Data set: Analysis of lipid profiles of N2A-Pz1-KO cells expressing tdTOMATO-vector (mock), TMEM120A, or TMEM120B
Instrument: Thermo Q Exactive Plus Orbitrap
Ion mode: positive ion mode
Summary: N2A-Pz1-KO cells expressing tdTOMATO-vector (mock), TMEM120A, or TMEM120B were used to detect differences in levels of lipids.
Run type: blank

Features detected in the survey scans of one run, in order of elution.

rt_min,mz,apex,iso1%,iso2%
10.19,636.2971,1.7e4,-,-
10.19,336.2245,1.6e4,-,-
10.19,446.2382,1.4e4,-,-
10.19,402.3573,2.9e4,-,-
10.19,656.8087,2.8e4,61,-
10.19,440.4458,2.2e4,-,-
10.19,365.2657,2.1e4,-,-
10.19,444.4044,1.4e4,-,-
10.20,300.2893,5.0e4,-,-
10.20,310.2791,3.1e4,-,-
10.20,730.5667,2.4e4,-,-
10.20,695.3574,2.3e4,-,-
10.20,422.3260,2.2e4,-,-
10.20,363.2287,2.1e4,-,-
10.20,752.4405,1.5e4,-,-
10.20,329.2683,1.5e4,-,-
10.21,302.2449,4.5e4,-,-
10.21,741.2894,1.9e4,-,-
10.21,510.4879,1.3e4,-,-
10.22,370.3675,4.2e4,-,-
10.23,513.3868,1.7e4,65,-
10.23,685.3717,1.3e4,-,-
10.24,427.3891,1.7e4,-,-
10.24,304.3205,1.5e4,-,-
10.24,383.3514,1.5e4,-,-
10.25,741.4341,2.5e4,-,-
10.25,301.2927,1.8e4,-,-
10.25,451.3026,1.8e4,-,-
10.25,491.3737,1.7e4,-,-
10.25,581.2288,1.6e4,-,-
10.25,371.3708,1.3e4,-,-
10.25,335.2214,4.5e4,-,-
10.25,363.2277,2.2e4,-,-
10.25,546.3996,2.1e4,-,-
10.27,464.4308,1.3e4,-,-
10.28,686.5405,2.5e4,-,-
10.28,446.3472,2.2e4,-,-
10.28,357.3553,1.7e4,-,-
10.29,358.3312,3.3e4,-,-
10.29,492.4620,1.7e4,-,-
10.29,413.3233,1.6e4,-,-
10.30,316.2268,4.0e4,-,-
10.31,375.3102,2.7e4,-,-
10.31,436.3993,1.5e4,-,-
10.32,305.1509,1.4e4,-,-
10.32,355.3396,1.4e4,-,-
10.32,335.2551,4.8e4,25,-
10.32,353.2295,3.0e4,-,-
10.32,397.2919,2.0e4,-,-
10.34,354.3363,5.5e4,-,-
10.34,642.5147,2.9e4,39,-
10.34,669.3310,2.2e4,-,-
10.35,414.3938,3.1e4,-,-
10.35,441.4412,3.0e4,-,-
10.35,376.3182,3.0e4,-,-
10.35,478.4463,2.6e4,32,-
10.36,392.3517,2.5e4,-,-
10.37,455.4567,2.8e4,-,-
10.37,422.2897,2.7e4,-,-
10.37,363.2274,1.7e4,-,-
10.37,315.3367,1.7e4,-,-
10.38,392.3367,1.4e4,-,-
10.38,391.3413,2.3e4,-,-
10.38,343.3680,1.4e4,-,-
10.39,306.2509,2.0e4,-,-
10.39,567.9138,1.3e4,-,-
10.42,301.3211,1.6e4,-,-
10.42,409.3635,1.4e4,-,-
10.43,406.3676,2.2e4,-,-
10.43,327.2291,1.3e4,-,-
10.44,494.1726,4.1e4,-,-
10.44,434.4202,3.3e4,-,-
10.44,394.3443,4.4e4,26,-
10.44,336.3257,4.3e4,30,-
10.44,598.4887,2.9e4,46,-
10.44,747.5336,1.4e4,-,-
10.46,369.2971,1.7e4,-,-
10.47,408.3600,5.1e4,-,-
10.47,448.4356,1.4e4,-,-
10.48,560.4154,1.4e4,-,-
10.52,554.4625,3.3e4,37,-
10.52,347.3153,2.6e4,-,-
10.52,484.4166,2.1e4,-,-
10.52,380.2024,1.4e4,-,-
10.52,476.3579,1.4e4,-,-
10.53,320.2584,4.3e4,-,-
10.53,725.5204,2.4e4,69,-
10.53,722.4305,1.9e4,-,-
10.53,643.2919,1.5e4,-,-
10.54,325.2134,2.9e4,-,-
10.54,708.4147,1.7e4,-,-
10.56,332.2872,5.2e4,-,-
10.56,611.1678,1.4e4,-,-
10.57,348.2742,5.9e4,22,-
10.57,703.5072,2.7e4,78,-
10.57,317.2475,2.0e4,-,-
10.57,633.1885,1.4e4,-,-
10.57,656.2256,4.1e4,-,-
10.57,445.1198,1.8e4,-,-
10.57,698.2726,1.5e4,-,-
10.58,681.9958,2.7e4,-,-
10.58,369.3836,1.7e4,-,-
10.58,376.3054,1.4e4,-,-
10.59,633.1497,1.8e4,53,-
10.59,658.2222,1.3e4,-,-
10.60,371.1009,3.7e4,26,-
10.60,632.1883,3.4e4,-,-
10.60,404.3003,3.1e4,-,-
10.60,379.2618,2.0e4,-,-
10.60,657.2258,1.9e4,-,-
10.60,307.2625,1.6e4,-,-
10.60,369.2398,1.5e4,-,-
10.60,371.2188,1.3e4,-,-
10.61,349.3139,3.5e4,-,-
10.62,681.4942,2.9e4,-,-
10.62,450.3573,2.5e4,-,-
10.62,363.2292,1.7e4,-,-
10.63,510.4363,3.5e4,-,-
10.63,436.3419,3.0e4,-,-
10.63,469.4030,1.7e4,-,-
10.64,348.3469,1.5e4,-,-
10.64,460.3417,1.5e4,-,-
10.65,659.9826,3.1e4,-,-
10.67,480.1569,4.6e4,-,-
10.67,313.3210,1.9e4,-,-
10.68,336.2868,4.7e4,-,-
10.68,659.4811,3.6e4,-,-
10.68,328.3400,2.9e4,-,-
10.69,637.4680,4.3e4,-,-
10.69,325.2707,3.4e4,22,-
10.70,481.1560,1.7e4,-,-
10.70,320.2347,1.7e4,-,-
10.71,309.2788,5.6e4,24,-
10.71,315.3084,3.4e4,-,-
10.71,637.9697,3.2e4,48,-
10.71,342.3117,2.1e4,-,-
10.72,335.2914,3.0e4,-,-
10.72,390.3938,1.4e4,-,-
10.73,615.4550,4.5e4,30,-
10.73,404.1588,4.0e4,-,-
10.73,307.2627,1.4e4,-,-
10.76,615.9567,3.6e4,37,-
10.76,466.4099,2.6e4,-,-
10.78,396.3833,1.4e4,-,-
10.78,303.2319,1.4e4,-,-
10.79,447.0991,2.1e4,-,-
10.82,315.2892,3.2e4,-,-
10.82,384.3832,2.0e4,-,-
10.82,326.3051,1.8e4,-,-
10.82,697.3625,1.4e4,-,-
10.83,593.4420,4.2e4,33,-
10.83,464.1256,3.9e4,40,-
10.83,369.4281,1.4e4,-,-
10.85,571.4289,4.2e4,66,-
10.86,346.2949,2.6e4,-,-
10.86,640.3760,2.5e4,-,-
10.87,325.2919,2.3e4,-,-
10.87,626.3605,1.7e4,-,-
10.87,628.4054,1.3e4,-,-
10.89,363.2289,1.5e4,-,-
10.90,368.4248,4.9e4,-,-
10.90,539.2555,1.5e4,-,-
10.92,549.4159,4.5e4,59,-
10.92,422.3837,2.7e4,-,-
10.93,424.2821,1.5e4,-,-
10.93,396.2800,1.5e4,-,-
10.93,305.2508,1.4e4,-,-
10.94,340.3208,5.1e4,-,-
10.94,390.3211,5.0e4,-,-
10.94,410.3990,2.4e4,-,-
10.95,455.3872,2.4e4,-,-
10.95,324.2978,1.5e4,-,-
10.96,372.3106,3.2e4,-,-
10.96,518.4051,1.3e4,-,-
10.98,480.4257,2.9e4,-,-
10.98,361.3311,2.4e4,-,-
10.98,398.3990,1.7e4,-,-
10.98,424.2631,1.6e4,-,-
10.98,362.3025,1.5e4,-,-
10.99,424.4146,3.3e4,-,-
10.99,356.2874,1.5e4,-,-
11.01,527.4028,3.5e4,30,-
11.01,448.4356,1.9e4,-,-
11.01,1036.7718,1.6e4,72,-
11.01,386.3989,1.6e4,-,-
11.02,378.3574,4.9e4,-,-
11.02,568.4781,1.4e4,-,-
11.03,362.3261,2.7e4,-,-
11.03,505.3896,2.6e4,-,-
11.03,367.2815,2.1e4,-,-
11.03,992.7453,1.9e4,54,-
11.03,395.3881,1.8e4,-,-
11.04,527.9044,1.7e4,-,-
11.04,363.2299,1.5e4,-,-
11.06,356.3157,3.3e4,-,-
11.06,363.2527,2.5e4,-,-
11.06,505.8909,1.6e4,-,-
11.08,333.2759,2.4e4,-,-
11.08,638.3083,2.4e4,-,-
11.08,482.4930,1.7e4,-,-
11.08,385.4149,1.3e4,-,-
11.11,301.2928,3.2e4,-,-
11.12,314.2765,2.6e4,-,-
11.12,419.2366,1.5e4,-,-
11.12,483.3762,1.5e4,70,-
11.13,371.3993,2.4e4,-,-
11.13,522.2039,1.7e4,-,-
11.15,312.2973,1.5e4,-,-
11.15,300.2895,5.7e4,-,-
11.15,337.3071,5.0e4,22,-
11.15,948.7189,1.9e4,-,-
11.16,335.2914,2.6e4,-,-
11.16,339.2502,2.4e4,-,-
11.17,706.2078,5.5e4,-,-
11.17,570.1876,2.5e4,-,-
11.17,341.2685,2.1e4,-,-
11.18,512.3945,2.8e4,28,-
11.18,317.3048,1.9e4,-,-
11.19,731.2446,2.8e4,67,32
11.19,904.6924,2.2e4,-,-
11.19,417.3685,2.0e4,-,-
11.19,363.2276,1.6e4,-,-
11.20,707.2077,2.2e4,-,-
11.20,403.3415,1.6e4,-,-
11.20,445.1198,1.5e4,-,-
11.20,461.3641,1.4e4,-,-
11.21,459.4153,2.7e4,-,-
11.21,772.2913,2.5e4,65,-
11.21,526.4101,2.0e4,-,-
11.21,707.1684,1.9e4,-,-
11.21,593.9062,1.5e4,-,-
11.22,730.2443,4.3e4,-,-
11.22,334.3312,1.8e4,-,-
11.22,361.3502,1.3e4,-,-
11.24,860.6662,2.1e4,49,-
11.27,329.3523,2.3e4,-,-
11.27,394.3312,1.6e4,-,-
11.27,384.3546,1.4e4,-,-
11.27,439.3180,2.0e4,-,-
11.27,399.3253,1.4e4,-,-
11.28,352.3264,4.4e4,-,-
11.28,365.3408,1.4e4,-,-
11.29,374.3261,4.6e4,-,-
11.29,344.3269,1.3e4,-,-
11.30,437.4029,1.6e4,-,-
11.31,334.3101,3.4e4,-,-
11.31,335.1994,1.3e4,-,-
11.32,346.3676,2.7e4,-,-
11.33,332.2580,1.9e4,-,-
11.34,417.3359,1.8e4,-,-
11.34,412.4145,3.6e4,32,-
11.34,816.6399,2.1e4,57,-
11.35,349.2151,1.8e4,-,-
11.35,400.2687,1.4e4,-,-
11.36,500.3856,5.8e4,-,-
11.36,383.3514,4.6e4,-,-
11.36,423.3440,3.4e4,-,-
11.36,377.3022,1.6e4,-,-
11.36,400.4144,1.4e4,-,-
11.36,356.2926,1.4e4,-,-
11.37,315.2315,4.0e4,-,-
11.37,349.3072,3.0e4,-,-
11.37,688.4989,2.2e4,-,-
11.37,307.1874,1.4e4,-,-
11.38,486.3700,5.7e4,-,-
11.38,418.3885,1.7e4,-,-
11.39,539.1438,1.7e4,-,-
11.39,400.3417,1.7e4,-,-
11.39,436.2538,1.4e4,-,-
11.40,341.3521,1.7e4,-,-
11.40,371.2238,1.5e4,-,-
11.40,369.3360,1.4e4,-,-
11.40,986.4874,5.2e4,64,26
11.40,930.4247,5.1e4,59,-
11.40,365.2657,4.3e4,-,-
11.40,399.2652,3.9e4,-,-
11.40,790.1603,2.4e4,-,-
11.40,399.2357,2.4e4,-,-
11.40,487.3734,1.9e4,-,-
11.40,344.2871,1.6e4,-,-
11.40,344.3519,1.6e4,-,-
11.40,391.3176,1.6e4,-,-
11.40,693.4541,1.5e4,-,-
11.41,886.3702,5.9e4,38,-
11.41,333.2951,5.4e4,-,-
11.41,433.2819,2.9e4,-,-
11.41,452.1826,2.8e4,-,-
11.41,455.2271,2.8e4,-,-
11.41,671.3913,2.0e4,-,-
11.41,432.2486,1.8e4,-,-
11.41,338.2896,1.4e4,-,-
11.41,490.2644,1.3e4,-,-
11.42,355.2152,1.7e4,-,-
11.42,434.3262,1.6e4,-,-
11.42,410.2400,1.5e4,-,-
11.42,365.2361,1.4e4,-,-
11.43,431.2816,4.4e4,-,-
11.43,384.2163,3.3e4,-,-
11.43,371.1007,3.1e4,-,-
11.43,347.2913,2.9e4,-,-
11.43,904.4006,2.1e4,-,-
11.43,501.3891,2.0e4,-,-
11.43,433.2453,1.9e4,-,-
11.43,958.4565,1.7e4,-,-
11.44,343.2838,5.6e4,-,-
11.44,345.2179,5.1e4,37,-
11.44,475.1724,4.3e4,-,-
11.44,365.3021,4.2e4,-,-
11.44,430.3694,3.1e4,-,-
11.44,395.1698,2.7e4,-,-
11.44,401.3411,2.6e4,-,-
11.44,415.2726,2.2e4,-,-
11.44,439.2932,2.0e4,-,-
11.44,579.4332,1.8e4,-,-
11.44,402.3936,1.7e4,-,-
11.44,317.1849,1.7e4,-,-
11.44,477.2385,1.6e4,-,-
11.44,615.8870,1.4e4,-,-
11.44,420.3103,1.4e4,-,-
11.44,601.4579,1.4e4,-,-
11.44,315.2890,1.3e4,-,-
11.44,417.2990,1.3e4,-,-
11.45,453.2269,3.1e4,-,-
11.45,772.6135,2.2e4,-,-
11.45,442.3887,1.8e4,-,-
11.45,463.3000,1.6e4,-,-
11.45,374.1958,1.5e4,-,-
11.45,398.3260,1.5e4,-,-
11.45,426.3060,1.5e4,-,-
11.45,459.3524,1.4e4,-,-
11.45,342.2998,1.4e4,-,-
11.46,474.3784,4.5e4,-,-
11.46,453.2606,2.4e4,-,-
11.46,762.1289,1.7e4,-,-
11.46,392.2273,1.6e4,-,-
11.46,841.5482,1.5e4,-,-
11.46,421.2770,1.4e4,-,-
11.47,397.2709,3.7e4,-,-
11.47,400.3204,3.2e4,-,-
11.47,390.3571,2.7e4,-,-
11.47,465.2961,1.9e4,-,-
11.47,343.2950,1.9e4,-,-
11.47,477.1727,1.8e4,-,-
11.47,648.4015,1.5e4,-,-
11.47,450.4146,1.3e4,-,-
11.47,408.2969,2.6e4,-,-
11.47,406.2971,2.3e4,-,-
11.47,420.3472,1.7e4,-,-
11.47,416.1095,1.7e4,-,-
11.47,397.4147,1.6e4,-,-
11.47,377.1970,1.6e4,-,-
11.47,442.4250,1.5e4,-,-
11.47,500.3212,1.4e4,-,-
11.47,451.3005,1.4e4,-,-
11.47,307.0936,1.3e4,-,-
11.48,330.2998,3.1e4,-,-
11.48,349.2706,2.2e4,-,-
11.48,309.3147,1.8e4,-,-
11.48,363.2281,1.8e4,-,-
11.48,313.2341,1.7e4,-,-
11.48,378.3483,1.7e4,-,-
11.48,593.9051,1.5e4,-,-
11.48,366.2482,1.4e4,-,-
11.48,723.5871,1.4e4,-,-
11.48,359.2059,1.4e4,-,-
11.49,342.3078,5.5e4,-,-
11.49,554.4045,4.5e4,36,-
11.49,473.3581,2.7e4,-,-
11.49,465.2170,2.5e4,-,-
11.50,343.3201,1.8e4,-,-
11.50,475.3819,1.5e4,-,-
11.50,335.2787,1.5e4,-,-
11.50,447.3478,1.3e4,-,-
11.51,425.3040,2.8e4,-,-
11.51,610.4306,2.5e4,-,-
11.51,337.3098,2.4e4,-,-
11.51,311.2186,2.0e4,-,-
11.51,350.2171,1.6e4,-,-
11.51,307.2237,1.5e4,-,-
11.51,374.3048,1.4e4,-,-
11.51,567.9131,1.4e4,-,-
11.52,489.3975,3.8e4,-,-
11.52,382.3310,1.7e4,-,-
11.52,474.4343,1.4e4,-,-
11.53,462.4510,2.1e4,-,-
11.53,356.2871,2.1e4,-,-
11.53,539.1438,1.7e4,-,-
11.53,491.3405,1.5e4,-,-
11.53,363.2286,1.5e4,-,-
11.54,728.5874,2.5e4,-,-
11.55,538.1443,4.3e4,-,-
11.55,540.1410,1.4e4,-,-
11.56,339.3253,4.0e4,-,-
11.56,364.3179,2.5e4,-,-
11.56,349.2149,2.3e4,-,-
11.56,369.2421,1.8e4,-,-
11.56,428.4095,1.7e4,-,-
11.56,554.3319,1.5e4,-,-
11.57,487.3923,2.2e4,-,-
11.57,363.2298,1.8e4,-,-
